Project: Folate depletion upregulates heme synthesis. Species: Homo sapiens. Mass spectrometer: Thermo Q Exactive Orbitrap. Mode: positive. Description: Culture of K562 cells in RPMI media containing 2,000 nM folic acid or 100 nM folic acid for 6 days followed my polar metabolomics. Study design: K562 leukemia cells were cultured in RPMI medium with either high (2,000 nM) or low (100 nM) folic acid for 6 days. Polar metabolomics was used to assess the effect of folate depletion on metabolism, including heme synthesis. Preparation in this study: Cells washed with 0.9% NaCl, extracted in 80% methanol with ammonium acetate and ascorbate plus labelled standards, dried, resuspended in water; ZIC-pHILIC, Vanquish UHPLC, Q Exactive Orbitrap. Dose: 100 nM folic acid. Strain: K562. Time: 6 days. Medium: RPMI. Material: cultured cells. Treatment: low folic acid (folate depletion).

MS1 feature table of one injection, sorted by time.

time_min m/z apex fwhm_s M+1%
8.24 263.087 1.8e5 17 -
8.24 301.103 1.8e5 24 -
8.24 221.113 1.7e5 11 -
8.24 86.097 1.7e5 11 -
8.24 177.087 1.6e5 17 -
8.24 321.093 1.5e5 15 -
8.24 349.088 1.5e5 15 -
8.24 284.088 1.3e5 11 -
8.24 330.081 1.3e5 15 -
8.24 361.208 1.3e5 11 -
8.24 231.145 1.3e5 13 -
8.24 196.061 1.2e5 19 -
8.24 389.119 1.2e5 17 -
8.24 311.088 1.2e5 11 -
8.24 382.038 1.1e5 9 -
8.27 182.081 1.6e6 13 -
8.27 311.029 1.5e6 15 10
8.27 329.050 1.3e6 9 -
8.27 403.128 1.3e6 15 20
8.27 113.071 1.3e6 9 -
8.27 332.065 1.1e6 9 -
8.27 297.027 9.5e5 9 -
8.27 447.066 9.4e5 13 16
8.27 166.071 8.7e5 30 -
8.27 215.019 8.4e5 17 -
8.27 271.092 8.1e5 11 -
8.27 213.087 8.0e5 13 -
8.27 158.056 7.6e5 15 -
8.27 318.082 7.4e5 13 -
8.27 203.103 7.3e5 17 -
8.27 243.061 7.2e5 21 -
8.27 337.020 6.8e5 13 -
8.27 303.119 6.8e5 17 -
8.27 136.076 6.7e5 11 -
8.27 245.077 5.9e5 32 -
8.27 143.045 5.6e5 15 -
8.27 165.055 5.5e5 13 -
8.27 274.103 4.8e5 17 -
8.27 132.102 4.4e5 11 -
8.27 287.124 4.4e5 15 -
8.27 315.082 4.3e5 17 -
8.27 235.030 4.2e5 13 -
8.27 431.089 4.1e5 13 -
8.27 333.093 4.1e5 13 -
8.27 317.098 4.0e5 13 -
8.27 346.077 3.6e5 9 -
8.27 297.040 3.5e5 13 -
8.27 123.044 3.4e5 11 -
8.27 272.088 3.4e5 19 -
8.27 199.072 3.3e5 17 -
8.27 352.055 3.3e5 13 -
8.27 154.071 3.2e5 11 -
8.27 206.102 3.1e5 15 -
8.27 111.055 2.9e5 9 -
8.27 374.108 2.8e5 9 -
8.27 242.066 2.8e5 13 -
8.27 177.051 2.7e5 9 -
8.27 345.093 2.7e5 21 -
8.27 218.048 2.7e5 11 -
8.27 276.071 2.6e5 39 -
8.27 251.022 2.6e5 9 -
8.27 293.098 2.5e5 28 -
8.27 278.087 2.5e5 28 -
8.27 223.027 2.5e5 6 -
8.27 315.038 2.3e5 6 -
8.27 125.035 2.2e5 11 -
8.27 290.087 2.2e5 32 -
8.27 334.983 2.2e5 9 -
8.27 222.097 2.0e5 58 -
8.27 306.082 2.0e5 28 -
8.27 251.007 2.0e5 11 -
8.27 98.984 2.0e5 11 -
8.27 171.029 2.0e5 11 -
8.27 188.056 2.0e5 13 -
8.27 288.071 1.9e5 30 -
8.27 341.098 1.9e5 19 -
8.27 302.087 1.9e5 28 -
8.27 272.077 1.9e5 36 -
8.27 343.077 1.8e5 19 -
8.27 250.092 1.8e5 34 -
8.27 137.045 1.8e5 9 -
8.27 455.048 1.7e5 9 -
8.27 205.082 1.6e5 19 -
8.27 378.103 1.6e5 9 -
8.27 242.077 1.6e5 19 -
8.27 101.107 1.5e5 67 -
8.27 318.027 1.5e5 13 -
8.27 361.088 1.5e5 11 -
8.27 369.094 1.5e5 15 -
8.27 280.103 1.4e5 21 -
8.27 257.027 1.3e5 11 -
8.27 316.188 1.3e5 13 -
8.27 211.071 1.3e5 13 -
8.27 491.116 1.3e5 13 -
8.27 242.114 1.2e5 52 -
8.27 361.125 1.1e5 11 -
8.27 375.103 1.1e5 17 -
8.27 354.082 1.1e5 11 -
8.31 234.077 8.7e5 28 -
8.31 148.061 8.7e5 21 -
8.31 302.053 8.3e5 19 -
8.31 319.023 7.4e5 17 -
8.31 305.098 5.6e5 19 -
8.31 122.027 4.2e5 13 -
8.31 269.077 3.6e5 34 -
8.31 174.076 3.4e5 30 -
8.31 401.119 3.2e5 13 -
8.31 194.118 2.9e5 199 -
8.31 273.108 2.8e5 21 -
8.31 261.121 1.9e5 30 -
8.31 216.087 1.9e5 19 -
8.31 390.066 1.8e5 19 -
8.31 133.061 1.7e5 9 -
8.31 363.103 1.7e5 13 -
8.31 226.082 1.7e5 11 -
8.31 415.135 1.5e5 9 -
8.31 356.097 1.3e5 11 -
8.31 373.088 1.3e5 13 -
8.31 272.039 1.1e5 17 -
8.34 205.068 1.1e6 15 -
8.34 235.093 6.0e5 17 -
8.34 201.016 4.2e5 13 -
8.34 424.102 3.5e5 13 -
8.34 237.051 2.5e5 17 -
8.34 90.055 2.4e5 13 -
8.34 138.030 2.2e5 11 -
8.34 399.103 1.4e5 15 -
8.34 331.056 1.3e5 9 -
8.38 243.011 1.4e6 11 -
8.38 264.108 8.8e5 21 -
8.38 325.031 5.9e5 24 -
8.38 181.009 5.0e5 11 -
8.38 313.067 2.7e5 26 -
8.38 317.033 2.2e5 17 -
8.38 258.985 1.9e5 9 -
8.38 324.035 1.8e5 17 -
8.38 241.046 1.8e5 15 -
8.42 353.059 1.3e6 13 -
8.42 284.076 1.1e6 15 -
8.42 192.087 9.8e5 13 -
8.42 113.071 8.1e5 6 -
8.42 234.097 5.4e5 19 -
8.42 147.077 4.0e5 17 -
8.42 322.106 3.8e5 13 -
8.42 236.113 3.4e5 11 -
8.42 215.066 3.0e5 28 -
8.42 330.130 2.1e5 17 -
8.42 233.113 1.6e5 9 -
8.42 194.991 1.5e5 9 -
8.42 347.108 1.4e5 9 -
8.45 277.103 9.9e5 17 -
8.45 281.068 8.5e5 24 -
8.45 130.050 8.4e5 24 -
8.45 258.061 6.4e5 24 -
8.45 287.087 6.2e5 32 -
8.45 491.145 5.9e5 13 -
8.45 190.071 5.4e5 26 -
8.45 256.093 5.0e5 24 -
8.45 231.061 4.7e5 24 -
8.45 194.103 4.1e5 39 -
8.45 194.066 3.9e5 21 -
8.45 312.083 3.9e5 15 -
8.45 261.072 3.6e5 13 -
8.45 326.125 3.5e5 26 -
8.45 256.045 3.2e5 15 -
8.45 242.030 3.2e5 15 -
8.45 263.057 2.8e5 21 -
8.45 189.051 2.7e5 15 -
8.45 286.056 2.6e5 43 -
8.45 239.066 2.5e5 26 -
8.45 241.082 2.4e5 30 -
8.45 255.061 2.4e5 17 -
8.45 350.101 2.4e5 13 -
8.45 262.092 2.2e5 26 -
8.45 301.056 2.1e5 11 -
8.45 285.072 2.0e5 26 -
8.45 324.092 1.6e5 28 -
8.45 200.165 1.6e5 28 -
8.45 266.087 1.6e5 28 -
8.45 299.135 1.3e5 9 -
8.45 384.114 1.2e5 11 -
8.45 197.056 1.1e5 9 -
8.49 220.082 1.4e6 17 -
8.49 227.055 1.3e6 15 -
8.49 238.092 1.3e6 13 -
8.49 210.061 1.2e6 9 -
8.49 298.056 1.1e6 13 -
8.49 234.061 1.1e6 11 26
8.49 223.081 8.3e5 13 -
8.49 207.098 8.2e5 28 -
8.49 225.040 8.1e5 15 -
8.49 119.034 7.8e5 11 -
8.49 448.051 7.5e5 11 -
8.49 202.071 7.1e5 13 -
8.49 316.066 7.0e5 11 -
8.49 128.034 6.7e5 19 -
8.49 176.056 6.6e5 11 -
8.49 179.041 5.9e5 11 -
8.49 497.060 5.8e5 11 -
8.49 209.045 5.3e5 15 -
8.49 501.055 5.2e5 11 -
8.49 397.145 5.0e5 11 -
8.49 158.045 4.9e5 15 -
8.49 231.049 4.8e5 21 -
8.49 263.000 4.1e5 15 -
8.49 171.040 4.1e5 30 -
8.49 393.051 4.0e5 11 -
8.49 200.056 4.0e5 15 -
8.49 442.060 3.9e5 11 -
8.49 140.034 3.6e5 13 -
8.49 218.030 3.4e5 13 -
8.49 153.066 3.3e5 17 -
8.49 206.066 3.3e5 15 -
8.49 232.045 3.3e5 13 -
8.49 236.077 3.3e5 13 -
8.49 146.045 3.2e5 15 -
8.49 151.039 3.2e5 13 -
8.49 174.040 3.1e5 9 -
8.49 144.029 3.0e5 11 -
8.49 274.056 3.0e5 28 -
8.49 250.056 2.8e5 13 -
8.49 246.061 2.7e5 15 -
8.49 398.093 2.6e5 13 -
8.49 154.014 2.6e5 15 -
8.49 503.051 2.6e5 9 -
8.49 402.068 2.5e5 9 -
8.49 259.044 2.5e5 11 -
8.49 194.045 2.5e5 17 -
8.49 161.056 2.4e5 11 -
8.49 244.093 2.3e5 17 -
8.49 183.029 2.3e5 13 -
8.49 256.082 2.3e5 21 -
8.49 270.061 2.3e5 30 -
8.49 395.123 2.3e5 15 -
8.49 142.050 2.2e5 32 -
8.49 474.104 2.2e5 11 -
8.49 213.040 2.1e5 13 -
8.49 351.104 2.0e5 13 -
8.49 124.039 2.0e5 17 -
8.49 168.029 2.0e5 11 -
8.49 227.066 2.0e5 30 -
8.49 346.124 1.8e5 17 -
8.49 198.040 1.7e5 45 -
8.49 244.045 1.7e5 11 -
8.49 265.103 1.7e5 17 -
8.49 210.040 1.7e5 11 -
8.49 212.085 1.6e5 15 -
8.49 213.051 1.4e5 11 -
8.49 313.176 1.3e5 11 -
8.49 224.067 1.3e5 13 -
8.49 100.039 1.2e5 21 -
8.52 340.047 1.5e6 11 -
8.52 715.064 1.5e6 11 -
8.52 711.070 1.4e6 11 -
8.52 201.087 1.2e6 75 -
8.52 446.054 1.2e6 11 -
8.52 444.057 1.0e6 11 -
8.52 336.053 9.6e5 11 -
8.52 233.077 9.0e5 13 -
8.52 277.055 8.7e5 13 -
8.52 257.048 8.7e5 9 -
8.52 717.061 7.4e5 11 -
8.52 709.073 7.3e5 11 -
8.52 167.034 7.1e5 15 -
8.52 177.044 6.8e5 11 -
8.52 342.044 6.7e5 11 -
8.52 499.058 6.6e5 11 -
8.52 285.047 5.9e5 11 -
8.52 156.029 5.5e5 26 -
8.52 218.066 5.3e5 15 -
8.52 172.061 5.1e5 32 -
8.52 230.077 5.0e5 13 -
8.52 391.054 4.6e5 11 -
8.52 187.060 4.5e5 11 -
8.52 169.050 4.4e5 13 -
8.52 183.077 3.8e5 17 -
8.52 214.035 3.8e5 19 -
8.52 192.050 3.8e5 9 -
8.52 258.118 3.7e5 9 -
8.52 338.342 3.5e5 19 -
8.52 283.050 3.3e5 11 -
8.52 294.082 3.2e5 13 -
8.52 264.071 3.1e5 15 -
8.52 164.034 3.0e5 13 -
8.52 450.048 3.0e5 11 -
8.52 719.058 2.7e5 11 -
8.52 197.045 2.7e5 9 -
8.52 287.045 2.6e5 11 -
8.52 389.057 2.6e5 11 -
8.52 226.180 2.3e5 82 -
8.52 195.029 2.3e5 11 -
8.52 309.094 2.2e5 30 -
8.52 161.096 2.2e5 232 -
8.52 181.038 2.1e5 11 -
8.52 154.050 2.0e5 9 -
8.52 224.055 2.0e5 21 -
8.52 230.114 2.0e5 17 -
8.52 139.039 1.9e5 11 -
8.52 303.082 1.9e5 28 -
8.52 123.044 1.9e5 13 -
8.52 240.108 1.9e5 9 -
8.52 282.082 1.7e5 11 -
8.52 115.958 1.5e5 11 -
8.52 322.077 1.5e5 11 -
8.52 253.081 1.4e5 11 -
8.52 186.088 1.2e5 13 -
8.52 663.454 1.2e5 9 -
8.56 216.050 1.6e6 11 -
8.56 85.029 1.5e6 9 -
8.56 182.045 1.2e6 13 -
8.56 230.066 1.1e6 15 -
8.56 127.039 1.1e6 11 -
8.56 162.076 1.0e6 11 -
8.56 216.581 9.0e5 15 -
8.56 163.060 8.6e5 11 -
8.56 314.085 7.9e5 15 -
8.56 302.071 7.6e5 9 -
8.56 97.029 7.3e5 11 -
8.56 341.124 6.7e5 9 -
8.56 208.082 6.3e5 13 -
8.56 292.103 5.7e5 19 -
8.56 297.069 5.4e5 13 -
8.56 144.066 5.4e5 15 -
8.56 357.114 5.3e5 11 -
8.56 259.092 4.9e5 30 -
8.56 145.025 4.9e5 9 -
8.56 162.051 4.7e5 9 -
8.56 257.077 4.4e5 28 -
8.56 109.029 3.9e5 9 -
8.56 165.087 3.4e5 17 -
8.56 184.024 3.3e5 13 -
8.56 265.140 3.3e5 13 -
8.56 261.058 2.9e5 19 -
8.56 301.075 2.8e5 11 -
8.56 362.071 2.5e5 17 -
8.56 202.035 2.4e5 13 -
8.56 486.089 2.3e5 11 -
8.56 291.071 2.2e5 17 -
8.56 185.045 2.1e5 11 -
8.56 339.140 2.1e5 15 -
8.56 240.142 2.0e5 34 -
8.56 199.024 1.5e5 17 -
8.56 204.098 1.5e5 9 -
8.56 325.067 1.5e5 15 -
8.56 80.948 1.4e5 9 -
8.56 119.086 1.4e5 11 -
8.56 173.092 1.3e5 9 -
8.56 113.035 1.3e5 9 -
8.59 349.117 1.3e6 24 16
8.59 383.116 9.9e5 11 -
8.59 228.050 8.2e5 17 -
8.59 310.113 7.2e5 15 -
8.59 401.215 7.2e5 17 -
8.59 244.079 7.1e5 11 -
8.59 231.098 5.8e5 34 -
8.59 347.076 5.5e5 11 -
8.59 191.103 5.1e5 11 -
8.59 268.045 4.8e5 17 -
8.59 207.061 3.8e5 9 -
8.59 268.103 3.6e5 11 -
8.59 219.027 3.2e5 9 -
8.59 386.147 2.9e5 9 -
8.59 317.182 2.4e5 9 -
8.59 245.054 2.2e5 9 -
8.59 273.061 2.1e5 17 -
8.59 289.103 1.9e5 43 -
8.59 273.108 1.1e5 9 -
8.63 229.080 1.3e6 11 -
8.63 332.147 9.8e5 11 -
8.63 194.085 5.6e5 155 -
8.63 391.102 4.1e5 11 -
8.63 328.114 4.0e5 13 -
8.63 307.026 3.7e5 11 -
8.63 237.063 3.3e5 11 -
8.63 328.066 2.9e5 13 -
8.63 286.103 2.5e5 19 -
8.63 276.119 1.3e5 11 -
8.63 158.154 1.3e5 11 -
8.63 243.098 1.2e5 13 -
8.67 380.112 1.5e6 13 16
8.67 234.077 1.2e6 11 -
8.67 375.199 8.6e5 13 -
8.67 127.050 4.4e5 34 -
8.67 72.081 3.9e5 21 -
8.67 147.169 3.6e5 24 -
8.67 332.096 3.6e5 11 -
8.67 366.133 3.3e5 13 -
8.67 294.109 2.8e5 11 -
8.67 402.094 2.3e5 9 -
8.67 315.174 2.2e5 24 -
8.67 89.107 2.2e5 17 -
8.67 106.086 1.7e5 11 -
8.67 251.000 1.4e5 11 -
8.67 228.232 1.4e5 13 -
8.67 130.159 1.4e5 19 -
8.70 178.059 7.7e5 11 -
8.70 176.092 4.2e5 34 -
8.70 156.084 3.5e5 13 -
8.70 218.114 2.6e5 26 -
8.70 333.085 2.5e5 9 -
